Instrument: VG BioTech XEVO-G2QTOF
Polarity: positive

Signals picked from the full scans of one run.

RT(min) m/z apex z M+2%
9.28 130.049 1.9e2 - -
9.29 91.504 2.5e2 - -
9.29 188.957 2.4e2 - -
9.29 158.985 1.4e2 - -
9.30 190.958 1.8e2 - -
9.30 101.071 1.8e2 - -
9.30 182.960 1.7e2 - -
9.31 279.227 1.7e2 - -
9.31 132.532 1.5e2 - -
9.31 109.521 1.5e2 - -
9.31 279.238 1.3e2 - -
9.31 143.958 1.3e2 - -
9.31 195.993 1.8e2 - -
9.31 153.128 1.5e2 - -
9.31 142.122 1.9e2 - -
9.32 478.288 2.7e2 - -
9.32 130.053 1.4e2 - -
9.32 449.101 1.3e2 - -
9.32 148.055 1.2e2 - -
9.33 158.960 2.8e2 - -
9.33 94.044 1.3e2 - -
9.33 256.915 1.2e2 - -
9.33 521.336 2.7e2 - -
9.33 297.249 1.3e2 - -
9.34 110.021 2.2e2 - -
9.34 186.979 3.0e2 - -
9.34 281.254 2.6e2 - -
9.34 130.007 1.4e2 - -
9.34 114.016 1.5e2 - -
9.35 112.518 4.0e2 - -
9.35 140.998 1.6e2 - -
9.35 326.379 3.7e2 - -
9.36 223.985 1.4e2 - -
9.36 195.996 1.2e2 - -
9.36 255.229 2.4e2 - -
9.36 131.533 2.4e2 - -
9.36 148.059 1.3e2 - -
9.36 241.221 1.2e2 - -
9.38 451.165 1.5e2 - -
9.38 143.956 1.3e2 - -
9.38 223.992 2.6e2 - -
9.38 281.242 2.2e2 - -
9.38 521.350 1.8e2 - -
9.38 284.910 1.3e2 - -
9.39 106.086 1.3e2 - -
9.39 141.982 2.3e2 - -
9.39 163.036 1.8e2 - -
9.39 148.058 1.6e2 - -
9.40 158.955 1.6e2 - -
9.40 149.930 1.7e2 - -
9.44 91.504 3.0e2 - -
9.44 101.071 2.0e2 - -
9.44 158.000 1.6e2 - -
9.44 141.986 2.3e2 - -
9.46 156.988 2.6e2 - -
9.46 148.061 1.6e2 - -
9.46 171.145 1.3e2 - -
9.47 110.019 1.8e2 - -
9.47 163.035 1.6e2 - -
9.48 158.962 2.8e2 - -
9.48 279.237 2.4e2 - -
9.48 153.127 2.0e2 - -
9.48 91.503 2.6e2 - -
9.48 449.107 1.5e2 - -
9.48 255.228 1.7e2 - -
9.49 130.049 1.8e2 - -
9.49 141.982 2.5e2 - -
9.49 451.154 2.0e2 - -
9.49 165.983 1.5e2 - -
9.49 188.977 1.5e2 - -
9.50 182.962 1.6e2 - -
9.50 156.992 1.6e2 - -
9.51 255.235 2.6e2 - -
9.51 114.015 2.3e2 - -
9.51 284.911 1.4e2 - -
9.51 99.512 1.4e2 - -
9.52 131.531 1.9e2 - -
9.52 148.060 1.7e2 - -
9.52 142.989 1.6e2 - -
9.53 190.953 1.7e2 - -
9.53 451.159 1.5e2 - -
9.53 110.017 1.9e2 - -
9.54 186.985 2.2e2 - -
9.54 195.992 1.4e2 - -
9.54 112.516 1.9e2 - -
9.54 142.121 1.8e2 - -
9.54 284.907 1.7e2 - -
9.54 281.252 1.7e2 - -
9.55 109.522 1.3e2 - -
9.56 255.231 3.9e2 - -
9.56 149.930 1.6e2 - -
9.57 188.958 1.9e2 - -
9.57 297.245 1.6e2 - -
9.57 149.934 1.6e2 - -
9.57 140.998 1.4e2 - -
9.57 143.961 1.4e2 - -
9.57 90.513 1.3e2 - -
9.60 112.519 3.3e2 - -
9.60 85.077 2.2e2 - -
9.60 147.930 1.9e2 - -
9.60 281.245 1.6e2 - -
9.60 110.020 1.5e2 - -
9.60 171.145 1.5e2 - -
9.60 163.040 2.1e2 - -
9.61 279.232 2.3e2 - -
9.61 284.910 2.2e2 - -
9.61 160.981 1.8e2 - -
9.61 165.983 1.6e2 - -
9.61 355.414 1.4e2 - -
9.61 147.078 1.4e2 - -
9.61 109.520 1.2e2 - -
9.61 223.986 2.1e2 - -
9.62 143.959 1.4e2 - -
9.62 91.500 1.2e2 - -
9.62 279.094 1.3e2 - -
9.63 297.234 1.3e2 - -
9.63 112.517 3.4e2 - -
9.63 281.250 2.0e2 - -
9.63 195.991 1.6e2 - -
9.63 295.233 1.4e2 - -
9.64 130.047 1.5e2 - -
9.64 163.041 3.3e2 - -
9.64 223.990 2.4e2 - -
9.64 182.968 1.5e2 - -
9.64 128.107 1.2e2 - -
9.64 188.954 1.4e2 - -
9.65 141.979 1.5e2 - -
9.65 140.994 2.3e2 - -
9.67 131.532 2.4e2 - -
9.67 141.985 2.4e2 - -
9.67 114.017 1.4e2 - -
9.67 195.997 1.4e2 - -
9.67 130.047 1.7e2 - -
9.67 140.999 1.6e2 - -
9.67 158.004 1.3e2 - -
9.68 91.500 1.8e2 - -
9.68 158.960 1.7e2 - -
9.68 110.019 2.2e2 - -
9.68 188.957 1.8e2 - -
9.69 354.404 2.5e2 1 -
9.69 281.242 1.7e2 - -
9.69 227.201 1.4e2 - -
9.70 153.127 1.5e2 - -
9.70 147.076 1.4e2 - -
9.70 453.152 1.3e2 - -
9.71 182.962 1.5e2 - -
9.71 185.991 1.4e2 - -
9.71 141.982 2.7e2 - -
9.71 130.051 1.8e2 - -
9.72 354.411 2.5e2 - -
9.72 101.071 1.4e2 - -
9.72 106.085 1.7e2 - -
9.72 449.105 1.4e2 - -
9.72 190.958 1.5e2 - -
9.74 140.996 2.3e2 - -
9.74 160.982 1.4e2 - -
9.74 279.232 2.4e2 - -
9.75 186.983 3.4e2 - -
9.77 141.984 2.5e2 - -
9.77 281.247 1.8e2 - -
9.78 91.504 3.3e2 - -
9.78 283.263 1.9e2 - -
9.78 131.535 1.4e2 - -
9.78 163.043 1.3e2 - -
9.78 195.998 1.3e2 - -
9.78 240.163 1.3e2 - -
9.78 140.994 2.2e2 - -
9.79 176.091 2.2e2 - -
9.79 147.930 2.0e2 - -
9.79 91.499 1.3e2 - -
9.79 143.959 1.2e2 - -
9.80 255.234 2.9e2 - -
9.80 281.250 2.5e2 - -
9.80 156.987 2.3e2 - -
9.80 169.976 1.4e2 - -
9.81 130.049 3.3e2 - -
9.82 148.059 2.4e2 - -
9.82 182.963 1.4e2 - -
9.82 277.181 1.2e2 - -
9.83 141.983 2.8e2 - -
9.83 140.999 1.7e2 - -
9.83 335.198 1.6e2 - -
9.83 149.935 1.6e2 - -
9.84 284.908 2.2e2 - -
9.84 142.120 1.9e2 - -
9.84 114.016 1.7e2 - -
9.84 163.044 1.6e2 - -
9.85 354.407 1.5e2 - -
9.85 99.512 1.4e2 - -
9.85 115.963 1.4e2 - -
9.85 496.326 3.7e2 - -
9.85 255.231 3.5e2 - -
9.86 140.995 2.6e2 - -
9.86 147.927 1.2e2 - -
9.86 190.958 2.3e2 - -
9.86 158.961 1.5e2 - -
9.86 171.149 1.5e2 - -
9.87 283.265 1.4e2 - -
9.87 163.037 3.1e2 - -
9.87 284.912 2.9e2 - -
